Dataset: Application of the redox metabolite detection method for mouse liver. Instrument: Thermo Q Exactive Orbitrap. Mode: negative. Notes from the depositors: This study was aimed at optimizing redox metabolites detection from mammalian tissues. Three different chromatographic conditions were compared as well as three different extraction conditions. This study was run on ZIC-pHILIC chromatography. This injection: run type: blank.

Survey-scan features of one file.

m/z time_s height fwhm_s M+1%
96.970 685 3.8e4 321 -
183.103 685 2.8e4 429 -
182.010 685 2.7e4 18 -
91.022 687 9.7e5 79 -
96.977 687 8.3e4 9 -
194.906 691 4.1e4 7 -
167.038 693 2.7e4 13 -
96.977 696 8.6e4 7 -
115.076 698 3.4e5 13 -
121.030 698 2.9e5 22 -
122.968 700 1.5e5 81 -
157.051 702 2.6e4 50 -
118.942 704 1.0e5 13 -
258.882 707 2.9e4 27 -
96.960 711 1.9e5 22 -
158.935 711 7.7e4 26 -
224.906 711 6.6e4 16 -
152.918 711 3.4e4 18 -
192.910 711 3.1e4 22 -
118.942 713 1.5e5 18 -
264.899 713 4.0e4 24 -
91.022 715 9.3e5 18 -
115.077 715 3.7e5 18 -
121.030 717 2.8e5 9 -
137.967 720 2.7e4 79 -
207.139 722 2.6e4 120 -
156.943 724 3.0e5 31 -
100.986 724 2.1e5 18 -
101.024 726 8.0e4 129 -
154.015 726 2.8e4 70 -
91.022 731 9.0e5 7 -
96.977 733 6.9e4 20 -
255.901 735 3.0e4 4 -
91.022 737 9.3e5 39 -
156.943 737 3.1e5 275 -
121.030 737 3.0e5 26 -
100.986 737 2.2e5 18 -
128.035 737 1.2e5 482 -
93.019 737 3.2e4 24 -
162.960 746 1.6e5 13 -
172.917 746 2.8e4 74 -
89.024 748 2.5e5 96 -
117.019 748 1.1e5 300 -
71.014 755 3.0e4 238 -
221.182 755 2.7e4 11 -
122.968 757 1.4e5 37 -
313.931 757 3.8e4 26 -
123.902 757 2.8e4 57 -
172.958 759 5.9e5 257 -
135.971 759 5.3e5 116 -
239.140 761 3.0e4 27 -
237.871 768 3.2e4 9 -
240.871 770 3.3e4 20 -
313.931 777 3.2e4 31 -
201.113 777 2.9e4 13 -
121.030 779 2.9e5 9 -
121.030 785 3.3e5 18 -
96.978 785 7.1e4 22 -
296.883 785 3.8e4 51 30
115.076 790 3.3e5 9 -
122.968 790 1.5e5 332 -
93.035 792 1.4e5 149 -
93.019 794 3.4e4 22 -
90.971 799 2.7e5 83 -
154.948 799 1.7e5 90 -
122.025 799 6.2e4 443 -
121.030 805 3.0e5 9 -
96.978 807 6.5e4 13 -
294.135 807 3.3e4 20 -
196.936 807 2.8e4 53 -
115.076 812 3.3e5 9 -
74.994 812 5.6e4 237 -
235.905 814 3.0e4 6 -
94.981 816 1.9e6 31 -
121.030 816 3.3e5 22 -
166.023 816 2.8e4 66 -
213.143 816 2.6e4 40 -
91.022 818 9.4e5 22 -
115.076 820 3.4e5 9 -
130.087 823 2.6e4 214 -
100.986 825 2.0e5 13 -
238.889 825 4.2e4 109 -
96.977 827 7.4e4 24 -
234.158 829 3.2e4 7 -
93.019 831 3.4e4 23 -
109.041 831 2.9e4 62 -
115.076 836 3.5e5 16 -
94.981 840 1.8e6 108 -
194.906 842 3.4e4 48 -
235.905 842 2.8e4 14 -
137.967 842 2.7e4 47 -
135.971 845 4.3e5 32 -
394.966 845 8.7e4 10 19
93.019 845 3.4e4 14 -
162.958 845 2.8e4 11 -
288.887 848 3.4e4 29 -
154.088 848 3.0e4 25 -
164.955 849 3.0e4 104 -
91.022 852 1.0e6 64 -
294.180 855 2.6e4 14 -
241.145 858 3.5e4 8 -
89.024 860 2.5e5 74 -
93.035 860 1.5e5 112 -
96.977 860 6.7e4 12 -
93.019 860 3.7e4 9 -
105.056 860 2.6e4 30 -
121.030 861 3.1e5 29 -
100.986 867 2.1e5 24 -
320.896 870 3.7e4 54 -
286.922 870 2.8e4 3 -
235.905 870 2.7e4 14 -
125.024 870 2.5e4 23 -
135.971 872 4.2e5 14 -
173.082 878 2.8e4 172 -
129.092 885 1.5e5 361 -
162.961 887 1.7e5 168 -
394.966 890 9.2e4 6 -
121.030 890 2.9e5 5 -
96.977 890 5.9e4 12 -
131.035 890 4.9e4 429 -
90.971 894 2.3e5 15 -
350.870 894 3.2e4 8 -
123.902 896 3.1e4 75 -
91.022 897 8.6e5 6 -
101.061 897 1.6e5 196 -
392.864 897 2.6e4 3 -
121.030 899 2.8e5 11 -
145.124 899 3.5e4 234 -
182.010 899 2.5e4 47 -
146.966 900 1.0e5 161 -
135.971 902 4.4e5 50 -
362.855 902 3.4e4 6 -
414.846 902 2.9e4 3 -
96.977 903 6.0e4 9 -
93.019 905 3.3e4 23 -
138.942 905 3.0e4 121 -
221.182 906 2.6e4 5 -
91.022 911 8.9e5 21 -
220.147 911 3.5e4 10 -
131.071 913 2.6e4 180 -
90.971 914 2.4e5 35 -
135.945 916 2.7e4 161 -
158.976 916 2.5e4 14 -
121.030 922 2.6e5 6 -
96.977 923 6.4e4 21 -
94.993 925 1.6e5 127 -
183.103 926 3.0e4 94 -
115.076 928 3.4e5 8 -
121.030 928 2.9e5 11 -
91.022 932 8.7e5 8 -
74.991 932 7.1e4 94 -
94.993 934 1.6e5 11 -
220.936 934 2.9e4 11 -
135.971 935 3.5e5 8 -
93.019 935 3.8e4 15 -
135.971 941 3.7e5 8 -
326.188 941 4.1e4 17 -
91.022 944 8.7e5 27 -
90.971 944 2.5e5 32 -
96.977 946 6.8e4 6 -
121.030 947 2.8e5 17 -
127.040 947 3.0e4 127 -
135.971 949 3.2e5 6 -
115.076 950 3.3e5 14 -
96.977 952 5.4e4 9 -
94.981 953 1.6e6 27 -
135.971 953 3.9e5 8 -
121.030 955 2.6e5 6 -
224.083 958 4.0e4 5 -
96.977 962 5.8e4 9 -
93.019 962 3.2e4 24 -
115.076 968 3.5e5 17 -
294.135 968 2.8e4 80 -
196.936 968 2.7e4 137 -
91.022 970 9.2e5 35 -
135.971 970 3.7e5 26 4
89.024 970 2.5e5 78 -
134.973 970 3.1e4 60 -
121.030 971 2.8e5 18 -
235.905 982 3.0e4 12 -
123.902 982 2.8e4 60 -
94.981 983 1.6e6 56 -
174.955 983 4.6e4 8 -
288.887 983 3.1e4 6 -
221.182 983 2.8e4 6 -
100.986 991 1.9e5 11 -
227.071 992 3.0e4 14 -
135.971 999 3.3e5 29 -
93.035 999 1.2e5 15 -
89.024 1000 2.5e5 18 -
100.986 1000 1.9e5 20 -
224.083 1000 3.5e4 14 -
115.004 1000 2.7e4 27 -
115.077 1002 3.2e5 6 -
96.978 1002 6.1e4 21 -
313.931 1006 3.8e4 35 -
91.022 1008 9.2e5 14 -
156.943 1008 2.4e5 11 -
93.019 1008 3.3e4 18 -
159.066 1009 2.5e4 33 -
332.897 1012 3.5e4 72 -
94.993 1014 2.6e5 74 -
121.030 1015 2.8e5 26 -
93.035 1015 1.3e5 59 -
115.077 1018 3.3e5 17 -
89.025 1018 2.6e5 21 -
96.977 1018 6.0e4 5 -
156.943 1026 2.5e5 71 -
100.986 1027 1.8e5 17 -
135.971 1029 3.5e5 26 -
90.971 1029 2.5e5 134 -
115.077 1030 3.1e5 11 -
288.895 1030 2.6e4 9 -
281.249 1033 4.3e5 3 21
283.264 1033 1.8e5 3 18
279.233 1033 1.1e5 3 -
269.249 1033 5.9e4 7 -
326.188 1033 4.5e4 5 -
312.172 1033 3.5e4 3 -
340.204 1033 3.4e4 4 -
250.145 1035 4.6e4 45 -
294.135 1035 3.1e4 11 -
100.986 1036 1.9e5 17 -
136.041 1036 4.5e4 281 -
93.019 1036 3.8e4 36 -
121.030 1038 2.6e5 14 -
294.180 1039 2.6e4 15 -
314.886 1044 8.2e4 183 -
115.076 1047 3.3e5 18 -
89.024 1047 2.4e5 21 -
96.978 1048 4.8e4 6 -
94.981 1050 1.6e6 32 -
250.948 1050 1.9e5 227 -
406.903 1050 9.1e4 163 -
94.993 1051 2.9e5 42 -
121.030 1051 2.7e5 6 -
93.019 1053 3.3e4 32 -
89.025 1054 2.5e5 29 -
100.986 1057 1.9e5 38 -
96.978 1057 5.8e4 24 -
91.022 1062 8.7e5 44 -
111.045 1062 2.5e4 41 -
121.030 1063 2.6e5 15 -
232.937 1063 3.1e4 5 -
160.910 1063 3.1e4 36 -
94.993 1065 3.0e5 9 -
156.909 1065 8.6e4 33 -
340.204 1069 2.5e4 5 -
115.077 1071 3.0e5 20 -
158.909 1071 3.6e4 33 -
127.040 1071 2.5e4 80 -
94.981 1072 1.4e6 9 -
251.947 1072 2.6e4 39 -
220.147 1074 3.4e4 6 -
135.971 1077 2.8e5 17 -
328.925 1077 1.6e5 221 -
312.915 1077 3.2e4 6 -
336.868 1078 4.1e4 185 -
91.022 1080 8.6e5 17 -
168.961 1083 3.4e4 145 -
329.925 1083 3.1e4 38 -
127.077 1084 3.3e4 41 -
94.993 1088 3.1e5 35 -
135.971 1088 3.0e5 6 -
121.030 1088 2.8e5 20 -
154.948 1089 1.0e5 77 -
241.145 1091 2.7e4 9 -
100.986 1095 2.0e5 17 -
93.019 1098 3.3e4 41 -
91.022 1101 8.3e5 9 -
129.019 1101 6.1e4 412 -
96.978 1101 5.6e4 38 -
183.968 1101 2.5e4 32 -
89.024 1103 2.6e5 15 -
354.879 1103 6.8e4 68 -
135.971 1107 2.5e5 20 -
105.936 1107 3.0e4 45 -
100.986 1112 2.2e5 14 -
254.919 1112 1.4e5 237 -
101.061 1112 1.4e5 68 -
94.993 1113 3.5e5 14 -
115.077 1113 3.2e5 18 -
116.929 1119 2.0e5 35 -
93.035 1119 1.3e5 83 -
135.030 1119 1.0e5 30 -
376.861 1119 5.5e4 104 -
96.977 1119 5.0e4 6 -
93.019 1119 3.1e4 26 -
91.022 1121 8.3e5 17 -
135.971 1121 2.6e5 14 -
94.993 1122 3.2e5 8 -
239.140 1122 3.3e4 27 -
115.076 1125 2.8e5 8 -
100.986 1128 2.4e5 12 -
115.077 1130 3.0e5 9 -
135.030 1131 9.8e4 9 -
112.986 1131 5.5e4 190 -
90.971 1134 1.7e5 27 -
121.030 1136 2.5e5 6 -
96.978 1139 5.0e4 27 -
98.025 1139 4.6e4 89 -
89.024 1140 2.5e5 30 -
121.030 1140 2.4e5 15 -
306.898 1140 2.7e4 15 -
71.014 1140 2.7e4 53 -
94.981 1146 1.4e6 15 -
239.140 1146 3.8e4 8 -
394.966 1148 1.1e5 3 12
116.929 1148 3.7e5 32 -
100.986 1148 2.8e5 15 -
135.971 1148 2.7e5 23 -
140.978 1148 1.6e5 80 -
93.019 1151 2.7e4 11 -
135.030 1152 1.2e5 29 -
153.092 1152 2.8e4 20 -
93.019 1160 3.5e4 12 -
397.860 1160 2.8e4 6 -
352.870 1163 2.8e4 6 -
164.955 1167 2.7e4 11 -
100.986 1169 4.2e5 18 -
344.878 1169 5.9e4 36 -
272.883 1170 4.6e4 6 -
382.866 1170 4.2e4 49 -
288.887 1170 3.2e4 11 -
388.865 1170 3.1e4 9 -
116.929 1173 4.3e5 30 -
434.843 1173 6.7e4 50 -
417.856 1173 3.1e4 17 -
364.874 1175 4.5e4 35 -
221.182 1175 2.6e4 7 -
115.077 1177 2.7e5 8 -
334.897 1178 3.3e5 51 5
93.019 1178 2.9e4 35 -
121.030 1180 2.6e5 35 -
89.024 1180 2.5e5 29 -
506.832 1180 6.8e4 36 -
367.882 1180 5.3e4 29 -
99.009 1180 4.4e4 143 -
397.860 1180 4.0e4 14 -
228.932 1181 6.4e5 65 -
100.986 1181 4.7e5 9 -
115.077 1181 2.9e5 14 -
291.895 1181 6.8e4 39 -
347.886 1181 6.2e4 32 -
612.799 1181 4.5e4 32 -
546.825 1181 4.2e4 25 -
372.894 1181 4.1e4 24 -
220.147 1181 3.6e4 12 -
306.922 1183 5.0e4 46 -
338.885 1183 2.5e4 8 -
294.904 1184 2.4e5 52 -
500.815 1184 3.4e4 30 -
312.915 1184 1.6e5 52 -
394.851 1184 7.6e4 67 -
352.895 1184 3.1e4 66 -
89.024 1186 2.3e5 30 -
140.978 1186 2.3e5 35 -
440.861 1186 1.2e5 35 -
268.925 1186 8.9e4 48 -
340.910 1186 3.1e4 45 -
406.882 1186 2.7e4 21 -
400.869 1187 2.7e5 42 -
355.879 1189 4.8e4 18 -
96.978 1189 4.8e4 9 -
311.892 1190 5.2e4 36 -
356.885 1192 2.5e4 7 -
100.986 1196 4.3e5 14 -
266.929 1196 6.8e4 66 -
240.950 1196 2.8e4 46 -
94.993 1198 3.6e5 17 -
300.917 1199 3.7e4 41 -
116.929 1201 4.7e5 33 -
115.076 1204 2.8e5 33 -
121.030 1204 2.3e5 14 -
135.971 1204 2.1e5 45 -
416.842 1207 4.5e4 56 -
94.993 1216 3.6e5 9 -
343.871 1216 2.7e4 13 -
96.978 1217 5.0e4 12 -
350.871 1219 5.1e4 37 -
100.986 1229 2.8e5 18 -
112.986 1229 4.4e4 36 -
224.083 1231 2.6e4 9 -
94.993 1232 3.6e5 15 -
394.966 1234 1.2e5 3 -
135.030 1235 1.0e5 32 -
115.076 1237 2.6e5 9 -
100.986 1237 2.5e5 11 -
96.977 1237 5.1e4 20 -
121.030 1240 2.4e5 24 -
135.971 1241 2.2e5 15 -
182.010 1241 2.7e4 23 -
94.993 1247 3.4e5 8 -
394.966 1247 1.6e5 3 12
394.966 1255 9.4e4 4 14
154.948 1255 6.4e4 20 -
232.925 1255 3.3e4 23 -
220.147 1258 2.7e4 9 -
